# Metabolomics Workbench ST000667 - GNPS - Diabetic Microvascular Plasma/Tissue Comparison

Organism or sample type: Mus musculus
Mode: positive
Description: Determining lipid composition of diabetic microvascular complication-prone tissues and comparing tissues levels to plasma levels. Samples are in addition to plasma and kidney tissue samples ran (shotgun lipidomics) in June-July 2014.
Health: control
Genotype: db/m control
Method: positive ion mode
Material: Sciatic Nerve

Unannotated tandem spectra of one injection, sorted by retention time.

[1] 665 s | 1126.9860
m_z = { 237.082, 571.465, 573.486, 575.499, 577.516, 597.485, 599.500, 601.516, 603.528, 827.703, 829.720, 853.720, 855.737, 1126.985 };
rel = { 37, 75, 137, 113, 69, 36, 89, 66, 32, 164, 56, 489, 205, 999 };

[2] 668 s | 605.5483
m_z = { 81.071, 109.107, 121.100, 178.130, 207.102, 217.020, 263.169, 264.156, 264.173, 411.043, 476.241, 588.355, 605.544 };
rel = { 6, 14, 13, 12, 33, 105, 11, 7, 14, 48, 24, 42, 999 };

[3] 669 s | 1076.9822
m_z = { 521.456, 523.473, 547.470, 549.486, 551.500, 575.501, 577.516, 803.707, 881.869, 882.760, 882.879, 912.805, 991.860, 1076.974 };
rel = { 55, 92, 108, 278, 139, 45, 98, 196, 65, 50, 753, 50, 43, 999 };

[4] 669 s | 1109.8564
m_z = { 116.968, 134.979, 195.036, 547.472, 852.720, 882.890, 915.810, 937.801, 951.834, 964.850, 989.840, 1106.303, 1106.418, 1109.857 };
rel = { 60, 18, 999, 15, 13, 31, 26, 16, 26, 14, 16, 15, 13, 392 };

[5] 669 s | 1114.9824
m_z = { 559.471, 561.487, 573.483, 575.501, 577.511, 585.487, 587.500, 599.504, 601.504, 603.539, 841.727, 843.749, 855.735, 1114.990 };
rel = { 39, 38, 42, 111, 52, 56, 44, 25, 31, 21, 334, 60, 28, 999 };

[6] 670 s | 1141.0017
m_z = { 573.481, 575.503, 577.516, 585.487, 587.504, 599.506, 601.518, 603.530, 841.726, 843.742, 855.747, 867.741, 869.760, 1141.003 };
rel = { 31, 62, 44, 53, 77, 34, 52, 37, 141, 51, 43, 270, 96, 999 };

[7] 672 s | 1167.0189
m_z = { 585.488, 587.503, 589.513, 599.504, 601.515, 603.531, 613.515, 867.742, 869.755, 879.741, 881.758, 893.757, 895.772, 1167.021 };
rel = { 46, 58, 23, 45, 46, 50, 50, 265, 154, 36, 53, 142, 57, 999 };

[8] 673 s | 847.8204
m_z = { 547.473, 548.474, 549.486, 550.488, 565.554, 573.486, 574.487, 575.504, 576.503, 591.569, 602.516, 662.612, 830.724, 847.833 };
rel = { 158, 312, 311, 615, 340, 309, 754, 519, 999, 277, 179, 364, 258, 289 };

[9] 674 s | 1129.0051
m_z = { 549.484, 573.483, 575.499, 577.514, 599.498, 601.514, 603.528, 829.721, 831.735, 837.724, 855.737, 857.750, 1111.977, 1129.000 };
rel = { 23, 143, 224, 118, 89, 86, 58, 106, 40, 27, 489, 33, 44, 999 };

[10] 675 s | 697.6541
m_z = { 59.063, 369.351, 577.515, 585.099, 599.511, 615.487, 697.650 };
rel = { 458, 448, 255, 205, 778, 105, 999 };

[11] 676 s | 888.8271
m_z = { 59.064, 296.328, 575.501, 589.516, 591.537, 601.515, 603.534, 605.555, 615.536, 631.552, 703.658, 801.520, 871.751, 871.839 };
rel = { 84, 34, 999, 445, 196, 232, 788, 42, 92, 155, 53, 35, 93, 59 };

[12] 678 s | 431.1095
m_z = { 110.942, 115.048, 116.969, 134.981, 152.998, 159.017, 180.964, 195.035, 222.975, 237.084, 387.020, 413.115 };
rel = { 13, 14, 211, 40, 16, 16, 17, 750, 14, 999, 25, 19 };

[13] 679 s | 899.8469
m_z = { 263.233, 551.572, 599.499, 600.504, 601.513, 602.519, 603.512, 603.543, 604.533, 617.585, 619.604, 882.759, 895.791, 896.889 };
rel = { 45, 30, 276, 564, 510, 999, 31, 58, 69, 57, 34, 486, 69, 45 };

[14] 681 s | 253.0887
m_z = { 59.064, 88.939, 114.953, 116.969, 134.979, 152.987, 195.036, 253.088 };
rel = { 371, 30, 47, 700, 55, 35, 999, 99 };

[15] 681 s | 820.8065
m_z = { 505.501, 521.454, 521.526, 523.470, 533.524, 547.472, 547.544, 549.484, 549.555, 561.555, 563.576, 575.499, 575.571, 820.804 };
rel = { 79, 89, 248, 78, 35, 261, 542, 282, 398, 115, 86, 172, 99, 999 };

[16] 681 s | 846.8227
m_z = { 547.469, 547.541, 549.485, 549.558, 561.556, 573.482, 573.558, 575.498, 575.572, 589.588, 601.516, 661.610, 829.789, 846.818 };
rel = { 90, 201, 130, 398, 51, 160, 216, 209, 322, 48, 34, 60, 37, 999 };

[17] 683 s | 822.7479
m_z = { 239.239, 521.453, 523.470, 525.477, 548.474, 549.483, 549.547, 550.497, 550.555, 551.497, 551.547, 576.506, 577.510, 822.741 };
rel = { 15, 13, 120, 19, 32, 547, 15, 22, 15, 174, 12, 13, 113, 999 };

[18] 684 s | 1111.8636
m_z = { 116.969, 195.037, 253.088, 814.730, 840.739, 917.823, 965.900, 966.844, 991.852, 1033.821, 1051.857, 1108.332, 1109.950, 1111.875 };
rel = { 31, 823, 149, 56, 43, 74, 46, 259, 31, 47, 64, 147, 209, 999 };

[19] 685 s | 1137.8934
m_z = { 116.968, 195.036, 575.522, 577.509, 831.740, 857.744, 880.743, 881.746, 991.857, 992.868, 1137.883 };
rel = { 67, 999, 47, 79, 57, 121, 72, 34, 43, 39, 740 };

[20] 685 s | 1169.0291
m_z = { 575.492, 585.496, 587.499, 601.519, 603.530, 613.516, 615.529, 851.741, 869.757, 871.758, 895.769, 897.781, 974.858, 1169.025 };
rel = { 33, 27, 65, 59, 37, 82, 62, 42, 265, 46, 258, 62, 28, 999 };

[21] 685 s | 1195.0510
m_z = { 599.495, 601.521, 613.518, 615.535, 617.550, 854.854, 854.897, 879.766, 895.769, 897.789, 912.793, 921.797, 991.857, 1195.053 };
rel = { 39, 33, 47, 29, 39, 38, 43, 27, 294, 117, 26, 32, 31, 999 };

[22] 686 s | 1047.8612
m_z = { 713.642, 715.651, 780.765, 851.110, 853.712, 853.844, 965.848, 1047.868 };
rel = { 12, 12, 22, 13, 38, 999, 172, 241 };

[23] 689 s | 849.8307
m_z = { 59.063, 549.488, 550.489, 550.568, 551.494, 552.507, 562.554, 575.500, 575.568, 576.503, 576.577, 577.515, 578.516, 604.535 };
rel = { 41, 209, 398, 41, 124, 208, 45, 477, 52, 999, 79, 184, 347, 102 };

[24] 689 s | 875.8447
m_z = { 59.063, 575.501, 576.503, 577.512, 578.517, 601.515, 602.519, 603.529, 604.536, 619.599, 690.641, 858.755, 865.789, 872.965 };
rel = { 115, 487, 999, 310, 550, 349, 713, 114, 281, 30, 190, 148, 31, 30 };

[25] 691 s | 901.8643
m_z = { 59.064, 265.252, 600.507, 601.516, 602.519, 603.532, 604.534, 619.603, 866.764, 884.776, 898.910 };
rel = { 76, 18, 26, 500, 999, 240, 475, 29, 23, 174, 18 };

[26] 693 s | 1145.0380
m_z = { 551.497, 575.500, 577.515, 589.513, 591.528, 603.530, 615.532, 845.755, 853.760, 857.747, 871.768, 950.847, 980.862, 1145.032 };
rel = { 34, 35, 170, 84, 44, 25, 149, 56, 26, 25, 280, 106, 55, 999 };

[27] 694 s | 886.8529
m_z = { 587.496, 587.574, 589.520, 589.587, 601.507, 601.529, 613.588, 615.591, 808.789, 869.734, 869.816, 881.767, 881.868, 886.848 };
rel = { 34, 259, 42, 458, 26, 14, 12, 17, 55, 17, 87, 29, 119, 999 };

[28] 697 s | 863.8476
m_z = { 59.063, 520.508, 533.531, 562.560, 563.498, 564.494, 576.568, 578.515, 589.593, 590.506, 590.591, 846.839, 853.792, 863.843 };
rel = { 131, 45, 48, 50, 39, 85, 60, 82, 51, 43, 104, 51, 136, 999 };

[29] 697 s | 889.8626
m_z = { 59.063, 575.501, 576.507, 589.508, 590.519, 592.548, 602.524, 603.515, 603.541, 604.537, 704.670, 886.940, 886.983, 889.858 };
rel = { 134, 10, 7, 12, 24, 8, 17, 7, 9, 22, 10, 11, 9, 999 };

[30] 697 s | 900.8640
m_z = { 265.253, 339.293, 559.531, 599.502, 599.582, 600.505, 601.516, 601.585, 602.513, 603.531, 603.606, 629.621, 865.768, 883.770 };
rel = { 13, 16, 16, 22, 20, 23, 999, 46, 43, 528, 32, 36, 15, 147 };

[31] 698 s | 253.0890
m_z = { 59.064, 88.938, 114.952, 116.969, 134.980, 152.990, 177.028, 192.999, 195.036, 253.089 };
rel = { 390, 34, 33, 831, 63, 35, 11, 10, 999, 112 };

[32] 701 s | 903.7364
m_z = { 59.064, 266.248, 601.523, 602.517, 603.532, 604.532, 605.525, 605.550, 606.547, 630.552, 632.565, 886.779, 900.927, 903.744 };
rel = { 20, 16, 31, 93, 454, 999, 28, 21, 80, 16, 16, 67, 23, 564 };

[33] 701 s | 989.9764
m_z = { 575.500, 576.504, 603.531, 604.536, 687.620, 688.630, 689.641, 690.643, 691.656, 692.658, 715.654, 716.659, 718.673, 972.897 };
rel = { 62, 74, 346, 504, 38, 76, 469, 999, 41, 100, 33, 91, 47, 48 };

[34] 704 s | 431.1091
m_z = { 116.968, 134.979, 195.036, 223.003, 237.083, 288.978, 305.007, 431.114 };
rel = { 217, 42, 837, 17, 999, 11, 23, 90 };

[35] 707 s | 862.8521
m_z = { 519.510, 533.526, 535.543, 547.541, 561.557, 563.572, 575.572, 577.588, 589.588, 591.603, 603.605, 605.617, 845.825, 862.851 };
rel = { 116, 100, 23, 82, 40, 308, 77, 77, 249, 593, 26, 28, 28, 999 };

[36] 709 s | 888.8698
m_z = { 59.064, 533.524, 545.523, 547.542, 561.556, 589.518, 589.587, 591.527, 591.607, 603.605, 617.621, 871.857, 881.878, 888.869 };
rel = { 33, 57, 50, 96, 57, 126, 472, 53, 89, 62, 559, 29, 80, 999 };

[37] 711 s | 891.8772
m_z = { 59.063, 578.516, 590.511, 591.527, 591.580, 592.541, 592.579, 594.545, 603.528, 604.534, 619.621, 804.558, 874.797, 891.878 };
rel = { 425, 30, 36, 66, 30, 99, 36, 58, 57, 151, 74, 52, 29, 999 };

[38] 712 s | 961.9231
m_z = { 59.063, 662.624, 692.525, 857.637, 879.739, 903.749, 903.776, 944.815, 944.928, 951.863, 951.951, 958.873, 961.917 };
rel = { 62, 11, 8, 7, 385, 7, 9, 9, 9, 40, 9, 7, 999 };

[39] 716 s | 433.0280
m_z = { 104.995, 116.971, 186.994, 196.041, 197.040, 217.017, 221.007, 238.999, 239.088, 263.054, 269.001, 326.928, 345.058, 372.956 };
rel = { 74, 35, 217, 62, 57, 132, 109, 999, 43, 55, 240, 75, 110, 47 };

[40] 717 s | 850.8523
m_z = { 507.510, 535.544, 549.483, 550.491, 551.499, 553.510, 563.575, 576.501, 577.515, 577.588, 578.521, 579.528, 591.603, 850.856 };
rel = { 42, 50, 35, 41, 417, 27, 97, 80, 999, 108, 29, 45, 111, 176 };

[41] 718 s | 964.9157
m_z = { 523.467, 551.500, 579.531, 607.564, 663.624, 677.637, 691.655, 705.677, 719.683, 879.736, 882.758, 882.822, 961.858, 964.918 };
rel = { 21, 167, 126, 13, 146, 11, 465, 8, 15, 52, 141, 122, 8, 999 };

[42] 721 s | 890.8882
m_z = { 59.063, 547.543, 549.557, 561.559, 575.572, 589.589, 591.530, 591.607, 603.607, 605.618, 617.619, 619.632, 873.852, 890.883 };
rel = { 47, 155, 46, 158, 100, 128, 69, 235, 143, 84, 157, 126, 48, 999 };

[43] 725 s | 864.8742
m_z = { 507.510, 521.526, 535.541, 549.557, 563.574, 565.515, 577.511, 577.589, 591.535, 591.605, 605.621, 619.635, 782.556, 864.868 };
rel = { 28, 148, 175, 172, 127, 43, 42, 348, 62, 585, 140, 45, 36, 999 };

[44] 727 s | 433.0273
m_z = { 104.993, 128.955, 186.995, 217.019, 221.004, 238.082, 239.000, 263.055, 268.998, 303.017, 314.997, 345.056, 372.965, 433.023 };
rel = { 75, 52, 223, 139, 77, 34, 999, 55, 245, 30, 59, 81, 51, 418 };

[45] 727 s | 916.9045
m_z = { 59.064, 547.542, 561.559, 573.556, 575.574, 587.568, 589.590, 603.608, 617.544, 617.621, 631.637, 645.653, 899.869, 916.897 };
rel = { 93, 41, 73, 114, 119, 28, 72, 52, 40, 382, 88, 223, 50, 999 };

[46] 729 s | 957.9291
m_z = { 59.064, 237.076, 632.563, 647.643, 656.572, 658.594, 660.603, 817.860, 875.702, 877.415, 897.702, 897.825, 897.884, 957.926 };
rel = { 86, 7, 11, 11, 11, 11, 14, 10, 47, 13, 13, 13, 6, 999 };

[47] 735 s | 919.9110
m_z = { 59.063, 604.538, 617.540, 619.564, 620.577, 646.632, 725.535, 832.583, 834.667, 837.667, 856.497, 902.878, 916.859, 919.909 };
rel = { 223, 25, 16, 16, 45, 18, 18, 148, 28, 54, 29, 16, 18, 999 };

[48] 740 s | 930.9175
m_z = { 561.556, 575.572, 587.572, 589.585, 603.530, 617.620, 631.561, 631.632, 633.573, 645.652, 659.664, 872.704, 913.894, 930.909 };
rel = { 72, 104, 186, 153, 361, 86, 583, 259, 89, 101, 185, 187, 78, 999 };

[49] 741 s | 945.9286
m_z = { 59.063, 663.445, 751.538, 863.709, 879.714, 879.741, 885.540, 942.814, 945.920 };
rel = { 139, 6, 8, 12, 7, 6, 12, 6, 999 };

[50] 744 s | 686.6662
m_z = { 123.118, 413.281, 489.828, 523.474, 614.244, 626.284, 635.395, 649.606, 649.633, 650.114, 651.427, 653.390, 684.445, 686.662 };
rel = { 25, 10, 6, 16, 5, 15, 14, 12, 5, 42, 11, 5, 7, 999 };

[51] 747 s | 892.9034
m_z = { 59.064, 535.545, 549.559, 563.575, 577.587, 591.607, 605.622, 619.636, 633.651, 827.664, 845.667, 857.702, 875.710, 892.900 };
rel = { 73, 96, 374, 218, 95, 123, 328, 345, 59, 103, 63, 162, 64, 999 };

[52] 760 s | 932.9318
m_z = { 561.558, 575.573, 577.589, 589.589, 591.602, 603.605, 617.620, 619.635, 633.575, 633.652, 645.649, 850.686, 915.907, 932.932 };
rel = { 108, 132, 33, 426, 32, 94, 50, 28, 54, 111, 42, 28, 47, 999 };

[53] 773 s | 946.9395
m_z = { 59.064, 561.556, 561.578, 575.573, 589.592, 591.604, 603.604, 605.612, 617.620, 633.644, 647.663, 673.671, 929.918, 946.945 };
rel = { 43, 66, 39, 204, 202, 30, 230, 34, 127, 43, 108, 43, 66, 999 };

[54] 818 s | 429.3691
m_z = { 59.063, 116.969, 182.952, 193.057, 195.036, 235.068, 264.954, 329.004, 346.958, 370.959, 371.054, 371.161, 383.327, 429.371 };
rel = { 125, 96, 83, 94, 481, 136, 159, 134, 179, 84, 999, 90, 106, 146 };

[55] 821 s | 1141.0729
m_z = { 575.499, 589.512, 603.532, 617.549, 839.785, 841.796, 843.812, 855.809, 867.809, 869.822, 1124.045, 1141.073 };
rel = { 14, 5, 132, 6, 12, 283, 18, 7, 12, 20, 21, 999 };

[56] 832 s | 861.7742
m_z = { 59.063, 561.471, 561.506, 562.485, 564.515, 575.503, 576.502, 588.512, 590.522, 601.511, 602.514, 675.639, 676.629, 861.764 };
rel = { 60, 8, 11, 34, 14, 9, 26, 9, 19, 9, 29, 9, 185, 999 };

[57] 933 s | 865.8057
m_z = { 59.064, 566.513, 592.539, 680.560, 783.584, 787.580, 805.591 };
rel = { 321, 30, 55, 25, 63, 216, 999 };

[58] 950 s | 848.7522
m_z = { 263.236, 265.251, 548.475, 549.487, 551.502, 574.488, 575.500, 576.504, 577.516, 603.531, 662.636, 663.621, 788.450, 831.733 };
rel = { 18, 24, 25, 502, 249, 24, 999, 45, 427, 78, 18, 121, 19, 44 };

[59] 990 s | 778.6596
m_z = { 209.013, 221.049, 237.044, 461.293, 473.332, 491.337, 507.333, 663.614, 725.615, 731.583, 743.618, 760.644, 761.634, 778.657 };
rel = { 41, 122, 107, 42, 185, 208, 60, 42, 92, 107, 999, 48, 315, 867 };

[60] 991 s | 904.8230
m_z = { 577.515, 602.521, 603.531, 604.533, 605.542, 606.550, 607.549, 631.566, 817.580, 844.440, 844.566, 887.672, 887.788, 904.818 };
rel = { 59, 29, 231, 299, 562, 28, 36, 43, 17, 15, 20, 20, 29, 999 };
